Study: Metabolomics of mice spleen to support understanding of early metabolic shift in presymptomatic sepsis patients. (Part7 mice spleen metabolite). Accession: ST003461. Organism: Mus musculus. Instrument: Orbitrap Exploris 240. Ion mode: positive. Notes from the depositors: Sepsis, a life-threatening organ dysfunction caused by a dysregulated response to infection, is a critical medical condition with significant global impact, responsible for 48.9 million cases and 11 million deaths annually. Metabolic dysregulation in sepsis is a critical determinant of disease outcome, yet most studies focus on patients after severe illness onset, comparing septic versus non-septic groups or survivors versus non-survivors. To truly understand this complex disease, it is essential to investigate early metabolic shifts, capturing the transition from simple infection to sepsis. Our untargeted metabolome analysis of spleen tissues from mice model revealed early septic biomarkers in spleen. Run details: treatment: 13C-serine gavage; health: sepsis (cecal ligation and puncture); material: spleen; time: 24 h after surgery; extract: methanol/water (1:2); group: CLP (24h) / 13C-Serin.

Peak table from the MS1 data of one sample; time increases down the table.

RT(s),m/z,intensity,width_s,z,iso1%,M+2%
67,261.037,6.0e5,5,-,-,-
67,109.028,5.6e5,3,-,-,-
67,129.102,4.1e5,5,-,-,-
67,98.984,3.5e5,5,-,-,-
67,198.097,2.0e6,3,-,-,-
67,161.128,1.9e6,3,-,-,-
67,170.092,1.4e6,3,-,-,-
67,270.120,5.8e5,2,-,-,-
67,171.017,5.1e5,2,-,-,-
67,109.060,3.4e5,3,-,-,-
67,309.166,2.9e5,3,-,-,-
68,108.011,1.5e6,3,-,-,-
68,116.034,1.2e6,3,-,-,-
68,148.004,1.0e6,3,-,-,-
68,163.978,1.0e6,3,-,-,-
68,87.055,9.7e5,3,-,-,-
68,74.024,6.7e5,3,-,-,-
68,253.032,4.9e5,2,-,-,-
68,95.060,4.7e5,3,-,-,-
68,127.021,3.7e5,3,-,-,-
68,304.956,3.4e5,3,-,-,-
69,275.171,3.1e6,4,1,12,-
69,262.140,2.9e6,3,1,8,-
69,113.000,2.0e6,3,-,-,-
69,86.096,1.8e6,3,-,-,-
69,501.066,8.9e5,2,-,-,-
69,125.000,8.2e5,3,-,-,-
69,196.968,4.7e5,3,-,-,-
69,309.088,3.1e5,3,-,-,-
69,109.076,2.9e5,3,-,-,-
69,216.063,2.1e6,3,1,7,-
69,222.029,2.0e6,4,1,5,-
69,193.082,8.7e5,3,-,-,-
69,206.055,7.1e5,4,-,-,-
69,445.206,5.7e5,3,-,-,-
69,358.210,5.7e5,2,-,-,-
69,198.053,4.8e5,3,-,-,-
69,401.216,3.7e5,3,-,-,-
69,283.998,3.4e5,3,-,-,-
70,248.160,2.3e6,5,1,11,-
70,220.093,1.9e6,3,-,-,-
70,203.066,5.0e5,3,-,-,-
70,327.040,4.6e5,2,-,-,-
70,189.980,4.1e5,3,-,-,-
70,272.089,3.0e5,3,-,-,-
70,84.044,1.3e6,2,-,-,-
70,163.071,1.1e6,3,-,-,-
70,270.120,4.1e5,3,-,-,-
70,258.144,4.0e5,5,-,-,-
71,257.124,2.2e6,3,-,-,-
71,102.055,2.2e6,2,1,6,-
71,250.122,2.0e6,3,-,-,-
71,262.151,1.7e6,3,-,-,-
71,101.071,5.9e5,3,-,-,-
71,326.108,4.5e5,3,-,-,-
71,248.088,4.3e5,5,-,-,-
71,209.103,4.2e5,2,-,-,-
71,247.001,3.6e5,2,-,-,-
72,203.223,1.2e6,4,1,10,-
72,358.185,1.1e6,2,-,-,-
72,159.076,7.1e5,3,-,-,-
72,296.066,3.2e6,3,1,9,7
72,102.055,2.7e6,3,1,5,-
72,158.092,2.1e6,3,-,-,-
72,176.116,1.3e6,3,-,-,-
72,221.077,1.2e6,4,1,11,-
72,247.058,1.0e6,3,-,-,-
72,204.098,6.8e5,3,-,-,-
72,157.108,6.2e5,3,-,-,-
73,284.107,3.0e6,2,-,-,-
73,157.170,2.8e6,3,1,8,-
73,515.213,2.4e6,3,-,-,-
73,84.044,1.9e6,3,1,7,-
73,280.092,1.6e6,3,-,-,-
73,191.066,1.2e6,3,-,-,-
73,192.123,9.6e5,3,-,-,-
73,247.986,7.0e5,3,-,-,-
73,284.135,5.9e5,3,-,-,-
73,125.001,4.7e5,2,-,-,-
73,533.258,4.6e5,3,-,-,-
73,153.092,4.1e5,4,-,-,-
73,173.056,3.3e5,3,-,-,-
73,76.076,3.1e5,3,-,-,-
74,198.097,1.6e6,4,1,9,-
74,198.124,1.5e6,3,-,-,-
74,124.087,1.1e6,3,-,-,-
74,180.087,9.3e5,6,-,-,-
74,332.193,6.9e5,3,-,-,-
74,163.060,3.5e5,6,-,-,-
74,207.098,2.0e6,3,1,9,-
74,104.071,1.8e6,3,-,-,-
74,160.097,7.0e5,3,-,-,-
74,86.060,4.4e5,3,-,-,-
75,234.108,1.5e6,3,-,-,-
75,290.146,5.0e5,3,-,-,-
76,161.128,2.3e6,3,-,-,-
76,144.102,1.5e6,3,-,-,-
76,249.072,1.2e6,3,1,9,-
76,203.053,9.1e5,5,-,-,-
76,122.027,4.3e5,3,-,-,-
76,145.050,3.5e5,7,-,-,-
76,289.162,1.0e6,3,1,12,-
76,219.027,4.9e5,4,-,-,-
76,285.119,4.7e5,4,-,-,-
76,85.028,3.7e5,7,-,-,-
76,244.093,3.4e5,3,-,-,-
77,235.165,1.2e6,3,-,-,-
77,205.082,1.1e6,3,-,-,-
77,310.113,3.4e5,3,-,-,-
78,176.103,6.9e5,3,-,-,-
78,217.082,6.5e5,3,-,-,-
78,363.235,7.0e5,2,-,-,-
78,166.053,4.3e5,3,-,-,-
78,189.087,3.6e5,4,-,-,-
78,233.063,3.2e5,5,-,-,-
78,241.129,3.0e5,3,-,-,-
78,210.097,2.8e5,5,-,-,-
79,118.061,6.6e5,3,-,-,-
79,173.042,4.8e5,3,-,-,-
79,247.153,4.0e5,3,-,-,-
79,318.202,3.7e5,3,-,-,-
79,244.165,3.4e5,4,-,-,-
80,198.089,1.8e6,3,1,7,-
80,262.103,9.2e5,5,1,9,-
80,204.098,8.6e5,3,1,9,-
80,187.071,6.8e5,3,-,-,-
80,186.087,6.5e5,3,-,-,-
80,204.087,2.9e6,3,1,11,-
80,147.076,2.8e6,3,-,-,-
80,187.037,2.1e6,3,-,-,-
80,184.073,1.4e6,5,1,6,-
80,186.076,1.4e6,3,1,8,-
80,244.079,1.2e6,3,1,9,-
80,222.097,1.2e6,3,-,-,-
80,201.087,1.2e6,3,-,-,-
80,260.053,1.2e6,3,1,12,-
80,235.092,1.1e6,3,1,8,-
80,159.076,1.0e6,5,-,-,-
80,240.095,6.0e5,3,-,-,-
80,256.069,5.3e5,3,-,-,-
80,138.055,4.7e5,3,-,-,-
80,168.066,4.7e5,3,-,-,-
80,126.055,3.5e5,3,-,-,-
80,200.103,2.9e5,3,-,-,-
80,465.169,2.8e5,3,-,-,-
81,105.110,1.0e6,3,-,-,-
81,203.223,4.3e5,5,1,17,-
81,319.197,3.8e5,3,-,-,-
82,276.167,3.1e6,6,1,11,-
82,90.055,2.6e6,3,-,-,-
82,87.044,2.4e6,2,-,-,-
82,86.060,1.4e6,3,-,-,-
82,110.071,1.1e6,3,-,-,-
82,370.074,6.0e5,3,-,-,-
82,69.034,2.9e5,3,-,-,-
82,290.146,1.3e6,3,-,-,-
83,172.166,8.1e5,3,-,-,-
83,73.969,3.6e5,25,-,-,-
83,111.148,3.6e5,3,-,-,-
84,275.135,2.3e6,3,1,13,-
84,202.078,1.6e6,5,1,13,-
84,102.091,1.3e6,3,-,-,-
84,191.103,1.2e6,3,-,-,-
84,69.137,9.9e5,3,-,-,-
84,332.274,9.4e5,3,-,-,-
84,85.028,9.3e5,3,-,-,-
84,163.110,7.8e5,3,-,-,-
84,173.092,4.9e5,3,-,-,-
84,257.124,4.8e5,3,-,-,-
84,203.086,3.9e5,4,-,-,-
84,88.076,3.8e5,6,-,-,-
84,245.077,1.2e6,3,-,-,-
84,263.087,1.1e6,3,-,-,-
84,69.045,1.1e6,4,-,-,-
85,147.076,5.7e5,3,-,-,-
85,114.091,5.0e5,7,-,-,-
86,289.187,3.1e6,3,-,-,-
86,177.087,1.4e6,3,-,-,-
86,76.076,1.1e6,2,-,-,-
86,247.042,7.6e5,3,-,-,-
86,503.294,5.0e5,3,-,-,-
86,237.054,5.0e5,3,-,-,-
86,263.016,3.4e5,3,-,-,-
86,224.076,3.0e5,3,-,-,-
86,347.192,5.6e5,3,-,-,-
86,230.113,4.5e5,4,-,-,-
86,390.210,4.4e5,3,-,-,-
87,205.082,2.0e6,3,1,9,-
87,278.128,1.5e6,3,-,-,-
87,221.113,1.2e6,3,-,-,-
87,382.182,1.2e6,2,1,18,-
87,391.182,1.1e6,3,1,15,-
88,337.161,2.0e6,3,1,16,-
88,222.097,1.4e6,5,1,9,-
88,162.076,1.1e6,3,1,6,-
88,183.074,4.1e5,3,-,-,-
88,276.155,3.5e5,3,-,-,-
88,260.053,3.3e5,5,-,-,-
88,203.103,2.9e5,3,-,-,-
88,400.116,1.0e6,3,-,-,-
88,215.995,8.2e5,3,-,-,-
88,445.138,7.5e5,3,-,-,-
88,244.079,7.4e5,5,1,11,-
88,559.193,6.4e5,3,-,-,-
88,276.119,6.4e5,3,-,-,-
88,262.103,4.6e5,3,-,-,-
88,144.066,4.5e5,4,-,-,-
88,117.068,3.9e5,3,-,-,-
88,444.130,3.9e5,3,-,-,-
88,285.053,3.8e5,3,-,-,-
88,399.108,3.1e5,3,-,-,-
88,231.134,2.9e5,3,-,-,-
89,204.087,1.3e6,6,1,11,-
89,137.071,1.0e6,3,1,8,-
90,120.066,1.8e6,3,1,6,-
90,104.107,1.7e6,6,-,-,-
90,186.076,7.3e5,6,1,10,-
90,102.055,5.5e5,4,-,-,-
90,187.071,5.4e5,5,-,-,-
90,138.055,7.0e5,4,1,9,-
91,176.128,6.1e5,3,-,-,-
91,247.042,3.0e5,10,-,-,-
92,224.113,1.8e6,3,1,9,-
92,206.102,5.1e5,2,-,-,-
92,447.068,4.2e5,4,-,-,-
93,263.146,2.3e6,3,-,-,-
93,201.632,5.4e5,3,-,-,-
93,162.956,5.0e5,3,-,-,-
93,194.048,4.9e5,2,-,-,-
93,87.055,4.3e5,3,-,-,-
93,130.050,3.7e5,3,-,-,-
93,235.092,3.7e5,2,-,-,-
93,203.103,3.2e6,3,1,9,-
93,276.119,3.0e6,3,1,14,12
93,218.113,2.9e6,3,1,8,2
93,231.097,2.8e6,4,1,10,-
93,148.060,2.5e6,3,-,-,-
93,244.165,2.4e6,2,1,12,-
93,161.092,2.2e6,3,1,8,-
93,276.192,1.8e6,2,-,-,-
93,200.103,1.6e6,3,1,8,-
93,227.114,1.1e6,3,1,15,-
93,187.071,9.6e5,2,-,-,-
93,133.074,9.1e5,3,-,-,-
93,144.102,7.1e5,3,-,-,-
93,250.085,7.0e5,3,-,-,-
93,272.172,6.8e5,2,-,-,-
93,205.082,6.6e5,3,-,-,-
93,262.103,4.7e5,3,-,-,-
93,129.102,4.3e5,3,-,-,-
93,374.113,4.0e5,2,-,-,-
93,173.092,4.0e5,3,-,-,-
93,130.086,3.6e5,3,-,-,-
93,74.060,3.1e5,3,-,-,-
95,210.061,2.8e6,4,1,8,-
95,260.197,1.2e6,3,1,17,-
95,244.129,9.5e5,3,-,-,-
95,237.134,8.2e5,3,1,13,-
95,156.077,7.6e5,3,-,-,-
95,80.049,3.7e5,7,-,-,-
95,292.103,3.5e5,3,-,-,-
95,215.016,5.5e5,4,-,-,-
95,193.064,5.3e5,4,-,-,-
95,126.022,3.8e5,3,-,-,-
96,168.032,2.9e5,3,-,-,-
97,186.106,1.8e6,3,1,9,4
97,232.091,8.6e5,3,1,10,-
97,84.044,4.7e5,11,1,10,-
97,277.103,2.3e6,3,1,11,-
97,259.092,1.8e6,3,1,9,-
97,283.169,3.3e5,4,2,33,-
97,223.075,3.2e5,3,-,-,-
99,217.118,1.5e6,4,1,9,-
100,288.228,9.8e5,4,1,13,-
100,217.068,8.0e5,4,1,9,-
100,163.060,7.5e5,4,1,8,-
100,535.236,4.6e5,3,1,23,-
100,85.028,3.1e5,4,-,-,-
102,188.115,4.3e5,4,2,15,-
102,275.171,4.1e5,4,1,10,-
102,375.224,3.1e5,4,1,19,-
102,260.172,5.8e5,3,1,11,-
103,74.096,1.4e6,3,1,4,-
103,80.049,5.2e5,7,-,-,-
103,462.219,2.9e5,4,1,21,-
104,248.160,2.2e6,3,1,11,-
104,141.066,5.8e5,4,1,9,-
105,74.096,1.0e6,6,1,5,-
105,117.959,1.6e6,73,-,-,-
105,204.147,8.4e5,3,-,-,-
106,302.067,9.5e5,3,-,-,-
107,104.107,3.3e5,5,-,-,-
107,198.087,2.9e5,3,-,-,-
107,147.076,1.9e6,3,1,6,-
107,90.055,1.2e6,3,1,3,-
107,317.193,4.9e5,3,-,-,-
107,133.061,4.4e5,3,-,-,-
107,215.103,2.9e5,3,1,11,-
108,72.080,1.2e6,3,-,-,-
108,173.092,6.1e5,3,-,-,-
108,414.143,4.0e5,3,1,21,-
109,402.669,4.8e5,3,2,41,-
109,250.809,4.0e5,3,3,30,-
109,399.144,3.2e5,4,1,30,-
109,253.129,2.4e6,3,1,11,-
109,235.119,3.4e5,2,-,-,-
110,218.011,8.7e5,4,1,7,9
110,289.085,8.3e5,3,1,11,-
110,406.163,7.5e5,3,-,-,-
110,405.156,6.4e5,3,-,-,-
110,693.233,4.5e5,3,-,-,-
110,522.235,3.3e5,3,-,-,-
111,204.098,1.0e6,3,1,8,-
111,187.071,7.7e5,3,1,8,-
111,347.199,6.5e5,3,2,38,-
111,290.182,6.1e5,3,1,15,-
111,199.069,8.2e5,3,-,-,-
111,159.076,7.8e5,3,1,7,-
111,90.055,7.7e5,3,-,-,-
111,145.061,3.6e5,3,-,-,-
111,540.835,3.3e5,2,2,51,-
111,348.085,3.2e5,3,-,-,-
112,231.145,9.3e5,3,2,20,-
112,317.193,7.1e5,3,1,13,-
113,260.172,3.1e6,3,1,11,-
113,80.049,1.7e6,15,1,5,-
113,222.112,1.1e6,5,1,14,4
113,289.187,8.9e5,3,1,11,-
113,287.117,7.0e5,3,1,13,-
113,122.071,5.7e5,3,-,-,-
113,207.098,2.2e6,3,1,10,2
113,245.113,1.4e6,3,-,-,-
113,255.145,7.5e5,3,1,11,-
113,189.087,6.5e5,3,-,-,-
113,120.065,2.9e5,3,-,-,-
114,214.640,1.3e6,6,2,16,-
114,417.198,8.8e5,3,1,18,-
114,187.108,4.8e5,3,-,-,-
114,180.069,3.5e5,3,-,-,-
114,285.119,3.0e5,3,-,-,-
114,262.122,2.8e5,3,-,-,-
115,74.060,7.5e5,3,-,-,-
115,305.043,3.3e5,3,-,-,-
115,284.135,6.3e5,3,-,-,-
115,185.128,4.1e5,8,2,18,-
115,369.250,3.8e5,8,1,21,-
116,116.071,3.2e6,3,1,6,-
116,130.050,2.6e6,3,1,5,-
116,84.044,1.1e6,4,1,4,-
116,72.081,7.2e5,5,-,-,-
117,289.187,5.6e5,3,-,-,-
117,246.181,3.0e6,3,1,11,-
117,173.092,1.3e6,5,1,8,-
117,76.039,4.9e5,4,-,-,-
118,234.108,2.0e6,3,1,9,-
118,212.113,1.5e6,4,1,8,-
118,276.166,1.0e6,4,1,11,-
118,203.103,4.9e5,13,1,10,-
118,375.199,3.8e5,3,-,-,-
118,217.082,3.3e5,4,-,-,-
119,217.068,1.8e6,4,1,9,1
119,145.050,7.8e5,6,1,9,-
119,260.172,5.7e5,4,-,-,-
119,205.082,5.6e5,3,-,-,-
119,180.087,4.1e5,4,1,6,-
119,132.958,3.1e5,41,-,-,-
119,187.071,3.1e5,3,-,-,-
120,85.028,4.3e5,4,-,-,-
120,163.060,3.9e5,4,-,-,-
120,272.172,1.2e6,4,1,11,-
120,235.092,3.7e5,3,-,-,-
121,130.086,4.6e5,4,1,7,-
121,256.090,3.5e5,3,1,10,-
121,145.061,2.8e5,3,-,-,-
123,388.231,4.1e5,4,1,17,-
123,102.055,2.8e5,2,1,11,-
124,84.044,1.2e6,3,1,4,-
124,116.071,3.6e5,6,-,-,-
125,102.055,6.7e5,3,1,5,-
125,391.182,3.9e5,4,1,18,-
126,190.964,5.5e5,4,1,6,-
128,264.101,9.5e5,3,1,10,-
128,417.246,5.0e5,4,1,19,-
130,101.060,2.0e6,3,1,5,-
130,230.113,8.1e5,4,-,-,-
130,147.076,3.3e5,4,-,-,-
131,189.123,2.4e6,4,1,8,-
131,348.151,4.3e5,4,1,12,-
131,126.091,3.4e5,4,-,-,-
133,201.123,7.5e5,4,1,10,-
133,72.081,5.4e5,4,1,4,-
134,246.156,2.6e6,5,1,9,1
135,112.051,6.5e5,4,1,5,-
135,457.169,3.7e5,6,1,22,8
138,158.118,3.9e5,4,1,8,-
140,102.055,3.9e5,2,-,-,-
140,353.029,7.4e5,3,1,14,18
140,249.983,5.8e5,4,1,6,6
140,352.021,3.9e5,3,-,-,-
141,278.153,7.4e5,3,1,11,5
